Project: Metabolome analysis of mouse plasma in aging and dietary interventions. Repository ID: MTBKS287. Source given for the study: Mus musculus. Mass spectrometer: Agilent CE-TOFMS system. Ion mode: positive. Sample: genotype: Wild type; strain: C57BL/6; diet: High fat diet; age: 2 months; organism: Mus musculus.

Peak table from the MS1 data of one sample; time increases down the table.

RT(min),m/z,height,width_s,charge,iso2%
14.60,65.996,9.1e3,4,-,-
14.61,385.298,2.4e3,9,-,-
14.62,297.239,2.6e3,9,-,-
14.63,66.804,3.7e3,8,-,-
14.67,66.390,6.0e3,5,-,-
14.67,51.106,2.4e3,49,-,-
14.68,68.023,4.2e3,11,-,-
14.69,66.024,9.0e3,5,-,-
14.69,97.171,4.0e3,45,-,-
14.69,297.245,2.6e3,8,-,-
14.71,66.775,3.9e3,9,-,-
14.72,66.277,7.6e3,7,-,-
14.73,93.052,3.3e3,9,-,-
14.77,66.427,5.6e3,7,-,-
14.77,66.822,3.8e3,5,-,-
14.77,68.076,2.6e3,4,-,-
14.80,67.021,3.3e3,4,-,-
14.80,197.229,2.3e3,77,-,-
14.81,67.162,3.5e3,5,-,-
14.81,297.238,2.7e3,7,-,-
14.81,67.522,2.2e3,5,-,-
14.83,107.069,4.0e3,7,-,-
14.83,66.841,3.6e3,5,-,-
14.84,66.446,5.7e3,9,-,-
14.84,66.549,4.9e3,5,-,-
14.85,66.728,4.1e3,11,-,-
14.87,66.310,6.9e3,5,-,-
14.87,183.211,2.5e3,114,-,-
14.89,216.197,4.0e3,6,-,-
14.89,64.882,2.3e3,6,-,-
14.89,64.914,2.3e3,9,-,-
14.89,203.078,2.2e3,19,-,-
14.90,64.840,2.3e3,9,-,-
14.90,67.560,2.2e3,5,-,-
14.91,153.035,6.6e3,17,-,-
14.91,135.027,3.0e3,27,-,-
14.92,116.996,5.3e3,3,-,-
14.92,162.990,4.3e3,15,-,-
14.92,182.033,3.2e3,5,-,-
14.92,164.984,2.4e3,23,-,-
14.92,64.942,2.2e3,9,-,-
14.93,66.230,8.6e3,7,-,-
14.94,66.578,5.0e3,6,-,-
14.94,93.049,3.5e3,10,-,-
14.98,116.986,4.0e3,5,-,-
14.98,87.082,2.9e3,21,-,-
14.98,117.008,2.8e3,4,-,-
14.99,67.333,2.6e3,7,-,-
15.01,66.253,7.7e3,6,-,-
15.02,68.016,4.2e3,14,-,-
15.02,67.209,3.2e3,7,-,-
15.04,69.056,8.0e3,111,-,-
15.04,244.098,3.4e3,6,-,-
15.04,68.071,2.6e3,8,-,-
15.04,385.298,2.6e3,9,-,-
15.07,67.162,3.5e3,7,-,-
15.07,267.234,2.3e3,19,-,-
15.08,68.022,3.8e3,11,-,-
15.08,165.014,2.5e3,23,-,-
15.09,66.907,3.4e3,5,-,-
15.09,97.211,2.6e3,9,-,-
15.09,64.914,2.2e3,5,-,-
15.10,64.018,3.4e3,61,-,-
15.11,153.031,6.9e3,7,-,-
15.11,162.995,3.7e3,9,-,-
15.12,66.719,4.1e3,3,-,-
15.13,101.009,2.4e3,13,-,-
15.14,66.578,4.7e3,8,-,-
15.14,66.804,3.9e3,7,-,-
15.14,182.033,3.6e3,12,-,-
15.15,67.389,2.5e3,9,-,-
15.18,68.019,4.0e3,12,-,-
15.18,67.427,2.3e3,6,-,-
15.19,66.024,8.8e3,8,-,-
15.19,83.149,2.6e3,62,-,-
15.21,66.474,5.2e3,7,-,-
15.21,165.014,2.7e3,13,-,-
15.21,164.984,2.4e3,13,-,-
15.23,162.990,4.4e3,11,-,-
15.24,64.980,2.9e3,8,-,-
15.24,134.039,2.6e3,141,-,-
15.25,66.681,4.5e3,3,-,-
15.25,67.021,3.4e3,14,-,-
15.27,66.855,3.8e3,7,-,-
15.27,107.072,3.7e3,30,-,-
15.28,75.081,6.0e3,393,-,-
15.28,297.245,2.7e3,13,-,-
15.28,97.203,2.6e3,5,-,-
15.29,135.023,3.2e3,5,-,-
15.29,457.353,3.1e3,265,-,-
15.29,64.976,2.8e3,7,-,-
15.29,267.234,2.4e3,11,-,-
15.31,64.867,2.3e3,6,-,-
15.32,116.991,5.8e3,6,-,-
15.33,203.078,2.2e3,3,-,-
15.43,64.953,2.3e3,3,-,-
15.45,182.033,3.4e3,11,-,-
15.47,68.020,3.9e3,9,-,-
15.48,66.837,3.6e3,5,-,-
15.48,67.257,2.7e3,7,-,-
15.50,107.063,8.0e3,7,-,-
15.50,240.144,5.6e3,6,-,-
15.50,93.053,3.4e3,9,-,-
15.51,60.046,3.0e3,7,-,-
15.51,385.291,2.8e3,65,-,-
15.51,128.034,2.5e3,5,-,-
15.52,66.709,4.1e3,4,-,-
15.53,67.541,2.2e3,7,-,-
15.54,182.038,2.9e3,9,-,-
15.55,83.149,2.6e3,10,-,-
15.55,68.075,2.5e3,6,-,-
15.55,197.229,2.3e3,121,-,-
15.55,267.234,2.3e3,9,-,-
15.57,311.260,4.2e3,7,-,-
15.58,246.210,3.8e3,9,-,-
15.60,116.986,5.0e3,6,-,-
15.61,72.081,9.1e3,7,-,-
15.61,140.071,3.7e3,4,-,-
15.64,64.984,2.6e3,5,-,-
15.68,267.228,2.2e3,14,-,-
15.71,66.024,8.8e3,5,-,-
15.71,97.211,2.6e3,5,-,-
15.72,135.027,3.8e3,81,-,-
15.73,153.031,7.0e3,31,-,-
15.73,162.991,5.3e3,43,-,-
15.73,84.962,3.1e3,157,-,-
15.73,101.009,2.5e3,37,-,-
15.75,66.489,5.3e3,4,-,-
15.75,66.521,5.2e3,4,-,-
15.77,66.253,8.2e3,5,-,-
15.78,182.033,3.3e3,18,-,-
15.78,297.239,2.7e3,30,-,-
15.78,87.081,2.6e3,19,-,-
15.79,116.996,6.0e3,9,-,-
15.79,68.020,4.1e3,13,-,-
15.80,125.039,2.9e3,131,-,-
15.82,129.033,6.0e3,110,-,-
15.82,107.072,4.0e3,13,-,-
15.83,118.091,2.7e3,43,-,-
15.83,67.266,2.7e3,4,-,-
15.84,425.219,6.9e3,139,-,-
15.89,267.234,2.5e3,3,-,-
15.89,97.211,2.5e3,11,-,-
15.90,66.907,3.4e3,5,-,-
15.91,68.015,3.7e3,3,-,-
15.92,266.199,4.4e3,7,-,-
15.92,97.171,4.2e3,152,-,-
15.93,86.098,3.4e3,5,-,-
15.95,153.031,7.0e3,3,-,-
15.95,66.945,3.2e3,5,-,-
15.97,68.076,2.3e3,5,-,-
15.98,67.593,2.3e3,5,-,-
16.01,130.086,4.0e3,5,-,-
16.01,164.984,2.4e3,37,-,-
16.02,66.950,3.1e3,5,-,-
16.02,182.032,3.1e3,3,-,-
16.02,67.541,2.2e3,5,-,-
16.03,65.977,9.0e3,5,-,-
16.03,66.254,7.8e3,12,-,-
16.03,129.033,4.8e3,9,-,-
16.03,162.995,3.8e3,7,-,-
16.03,66.841,3.5e3,7,-,-
16.03,67.002,3.2e3,6,-,-
16.09,266.199,8.3e3,5,-,-
16.09,86.098,5.0e3,6,-,-
16.09,93.051,3.6e3,37,-,-
16.09,132.350,3.2e3,5,-,-
16.09,64.980,2.6e3,6,-,-
16.10,66.860,3.5e3,8,-,-
16.11,154.085,3.1e3,6,-,-
16.12,107.072,3.6e3,13,-,-
16.14,165.014,2.6e3,37,-,-
16.14,67.398,2.4e3,5,-,-
16.17,66.465,5.6e3,4,-,-
16.18,67.351,2.5e3,7,-,-
16.20,66.343,6.6e3,9,-,-
16.20,66.728,4.0e3,4,-,-
16.21,66.662,4.3e3,7,-,-
16.21,107.069,3.5e3,7,-,-
16.22,66.024,8.9e3,7,-,-
16.22,316.287,3.5e3,465,-,-
16.24,153.031,6.4e3,8,-,-
16.25,153.035,6.6e3,33,-,-
16.25,267.227,2.3e3,16,-,-
16.28,116.996,4.6e3,4,-,-
16.28,68.021,4.0e3,9,-,-
16.29,66.455,5.5e3,6,-,-
16.31,134.060,3.0e3,5,-,-
16.32,66.361,6.2e3,7,-,-
16.32,317.214,4.5e3,5,-,-
16.33,68.017,3.5e3,7,-,-
16.34,302.198,5.3e3,7,1,-
16.34,162.990,4.6e3,10,-,-
16.37,66.484,5.3e3,5,-,-
16.37,97.216,2.5e3,4,-,-
16.37,297.245,2.5e3,7,-,-
16.38,122.059,3.2e3,629,-,-
16.38,254.161,2.2e3,7,-,-
16.39,67.503,2.3e3,5,-,-
16.39,195.024,2.2e3,49,-,-
16.40,162.995,3.9e3,3,-,-
16.43,67.167,3.3e3,5,-,-
16.43,182.032,3.2e3,47,-,-
16.44,66.277,7.0e3,8,-,-
16.44,162.990,4.9e3,49,-,-
16.45,66.479,5.6e3,5,-,-
16.47,64.019,3.2e3,41,-,-
16.47,297.239,2.7e3,17,-,-
16.47,134.039,2.5e3,85,-,-
16.49,66.390,6.1e3,6,-,-
16.49,68.023,4.2e3,5,-,-
16.51,107.072,3.8e3,26,-,-
16.51,87.080,2.6e3,17,-,-
16.51,385.291,2.6e3,39,-,-
16.51,67.441,2.4e3,7,-,-
16.51,84.076,2.3e3,119,-,-
16.51,67.640,2.2e3,9,-,-
16.52,161.059,2.5e3,521,-,-
16.54,116.996,5.9e3,11,-,-
16.55,101.009,2.2e3,15,-,-
16.57,67.219,2.9e3,7,-,-
16.57,164.984,2.2e3,15,-,-
16.58,67.436,2.5e3,6,-,-
16.58,203.078,2.4e3,81,-,-
16.59,165.058,5.6e3,5,-,-
16.59,67.399,2.6e3,7,-,-
16.59,51.106,2.4e3,103,-,-
16.61,425.212,6.7e3,7,-,-
16.61,297.239,3.0e3,4,-,-
16.62,267.228,2.2e3,10,-,-
16.63,93.052,3.8e3,34,-,-
16.63,429.319,2.3e3,184,-,-
16.65,129.033,5.6e3,75,-,-
16.67,66.813,3.6e3,5,-,-
16.68,66.978,3.2e3,8,-,-
16.69,66.606,4.8e3,4,-,-
16.69,116.996,4.7e3,7,-,-
16.69,68.020,4.2e3,9,-,-
16.69,87.084,2.6e3,5,-,-
16.70,65.967,9.3e3,6,-,-
16.70,153.035,6.7e3,9,-,-
16.70,162.995,4.0e3,9,-,-
16.70,385.298,2.6e3,7,-,-
16.70,87.080,2.4e3,11,-,-
16.71,152.053,5.2e3,9,-,-
16.71,151.095,4.8e3,481,-,-
16.71,165.014,2.3e3,15,-,-
16.72,66.230,8.5e3,5,-,-
16.72,83.149,2.6e3,13,-,-
16.73,66.653,4.2e3,7,-,-
16.75,169.059,5.9e3,7,-,-
16.77,130.051,4.6e3,6,-,-
16.77,217.045,3.3e3,5,-,-
16.79,66.371,6.3e3,7,-,-
16.79,116.990,5.0e3,4,-,-
16.79,93.049,3.6e3,19,-,-
16.80,153.031,6.4e3,12,-,-
16.81,67.616,2.2e3,4,-,-
16.82,67.361,2.5e3,5,-,-
16.82,297.245,2.4e3,11,-,-
16.84,67.162,3.4e3,5,-,-
16.84,118.087,2.2e3,7,-,-
16.87,138.053,2.8e3,5,-,-
16.88,70.068,2.4e3,5,-,-
16.90,66.785,4.0e3,3,-,-
16.90,107.072,3.8e3,13,-,-
16.91,83.149,2.6e3,20,-,-
16.91,64.923,2.3e3,4,-,-
16.93,425.219,6.6e3,13,1,-
16.93,413.323,3.7e3,72,-,-
16.93,66.860,3.7e3,3,-,-
16.93,297.239,2.5e3,12,-,-
16.97,67.238,3.1e3,7,-,-
16.97,67.465,2.4e3,9,-,-
16.99,66.950,3.2e3,6,-,-
17.01,68.016,3.9e3,7,-,-
17.01,297.239,2.7e3,16,1,-
17.03,267.235,2.3e3,9,-,-
17.04,66.436,5.9e3,5,-,-
17.04,66.601,4.7e3,4,-,-
17.04,67.436,2.4e3,7,-,-
17.04,164.984,2.4e3,17,-,-
17.07,104.071,6.6e3,5,-,-
17.07,135.027,3.3e3,49,-,-
17.07,87.080,2.6e3,12,-,-
17.08,153.031,7.1e3,11,-,-
17.09,66.629,4.5e3,3,-,-
17.09,385.298,2.4e3,9,-,-
17.12,66.230,8.6e3,21,-,-
17.12,162.078,5.7e3,6,-,-
17.12,68.998,5.6e3,225,-,-
17.12,68.077,2.4e3,7,-,-
17.14,68.021,4.2e3,7,-,-
17.15,67.518,2.4e3,7,-,-
17.17,147.071,4.0e3,20,-,-
17.18,64.812,2.2e3,6,-,-
17.20,66.931,3.5e3,5,-,-
17.21,66.521,5.1e3,6,-,-
17.23,87.079,2.6e3,9,-,-
17.23,97.216,2.6e3,4,-,-
17.28,66.324,6.8e3,13,-,-
17.28,66.375,6.3e3,5,-,-
17.29,311.260,3.9e3,6,-,-
17.29,93.049,3.6e3,5,-,-
17.29,64.018,3.1e3,36,-,-
17.32,68.022,3.9e3,9,-,-
17.32,197.224,2.2e3,9,-,-
17.35,66.024,8.8e3,12,-,-
17.35,66.300,7.1e3,5,-,-
17.35,153.035,6.2e3,11,-,-
17.35,297.239,2.3e3,4,-,-
17.37,97.202,2.6e3,7,-,-
17.38,425.213,6.3e3,5,-,-
17.38,165.013,2.5e3,4,-,-
17.39,67.162,3.8e3,5,-,-
17.39,162.995,3.7e3,14,-,-
17.39,135.023,3.4e3,10,-,-
17.40,67.314,2.7e3,7,-,-
17.42,64.980,2.6e3,8,-,-
17.43,116.996,4.8e3,10,-,-
17.43,66.803,3.8e3,7,-,-
17.43,223.110,2.3e3,80,-,-
17.44,297.239,2.7e3,5,-,-
17.44,203.078,2.5e3,21,-,-
17.45,376.235,5.3e3,7,1,-
17.45,162.991,3.9e3,9,-,-
17.48,425.219,6.5e3,12,-,-
17.48,68.017,4.1e3,7,-,-
17.48,135.027,3.3e3,5,-,-
17.48,67.209,3.0e3,5,-,-
17.48,83.149,2.6e3,44,-,-
17.49,153.031,6.6e3,9,-,-
17.50,107.069,3.5e3,10,-,-
17.50,67.262,2.8e3,6,-,-
17.51,68.072,2.8e3,9,-,-
17.51,197.229,2.2e3,10,-,-
17.52,66.747,3.9e3,5,-,-
17.53,297.245,2.4e3,10,-,-
17.54,385.290,2.6e3,7,-,-
17.55,66.719,4.1e3,6,-,-
17.57,66.024,9.1e3,5,-,-
17.57,64.951,2.4e3,7,-,-
17.59,93.092,5.6e3,1592,-,-
17.63,257.147,6.9e3,5,-,-
17.63,140.071,5.5e3,7,-,-
17.63,274.163,4.9e3,8,-,-
17.63,162.990,3.9e3,9,-,-
17.63,135.028,3.2e3,7,-,-
17.63,68.072,2.7e3,4,-,-
17.64,162.995,4.1e3,19,-,-
17.64,93.052,3.7e3,25,-,-
17.65,153.035,6.3e3,11,-,-
17.65,69.000,5.1e3,12,-,-
17.67,66.014,8.7e3,7,-,-
17.68,101.013,2.2e3,17,-,-
17.74,66.917,3.3e3,7,-,-
17.75,69.000,5.4e3,11,-,-
17.77,311.254,4.8e3,243,-,-
17.77,67.403,2.4e3,5,-,-
17.78,68.018,4.2e3,12,-,-
17.79,183.211,2.6e3,115,-,-
17.79,316.175,2.2e3,5,-,-
17.79,67.597,2.2e3,4,-,-
17.81,153.031,7.3e3,10,-,-
17.81,182.033,3.2e3,17,-,-
17.83,93.049,3.4e3,11,-,-
17.83,385.291,2.8e3,15,-,-
17.84,68.072,2.7e3,7,-,-
17.88,68.023,4.3e3,8,-,-
17.88,66.761,4.0e3,4,-,-
17.88,64.858,2.3e3,5,-,-
17.89,67.512,2.3e3,10,-,-
17.89,64.886,2.2e3,13,-,-
17.91,134.039,3.0e3,5,-,-
17.91,297.245,2.5e3,24,-,-
17.92,182.038,2.9e3,20,-,-
17.92,267.234,2.2e3,9,-,-
17.93,93.052,3.1e3,7,-,-
17.95,87.081,2.7e3,29,-,-
17.98,66.667,4.5e3,5,-,-
17.99,66.799,3.8e3,3,-,-
17.99,385.298,2.5e3,17,-,-
18.00,147.042,3.4e3,74,-,-
18.00,67.418,2.6e3,5,-,-
18.00,67.446,2.5e3,7,-,-
18.01,129.033,5.4e3,77,-,-
18.01,426.219,2.2e3,115,-,-
18.02,93.049,3.4e3,13,-,-
18.02,152.130,3.1e3,1301,-,-
18.05,153.031,6.4e3,9,-,-
18.05,66.822,3.8e3,4,-,-
18.05,64.018,3.2e3,100,-,-
18.07,97.171,6.4e3,30,-,-
18.08,66.804,3.9e3,4,-,-
18.09,66.530,5.0e3,9,-,-
18.09,116.996,4.7e3,13,-,-
18.09,64.980,2.6e3,4,-,-
18.10,153.035,7.8e3,25,-,-
18.10,162.990,6.8e3,35,1,-
18.10,219.054,6.5e3,150,-,-
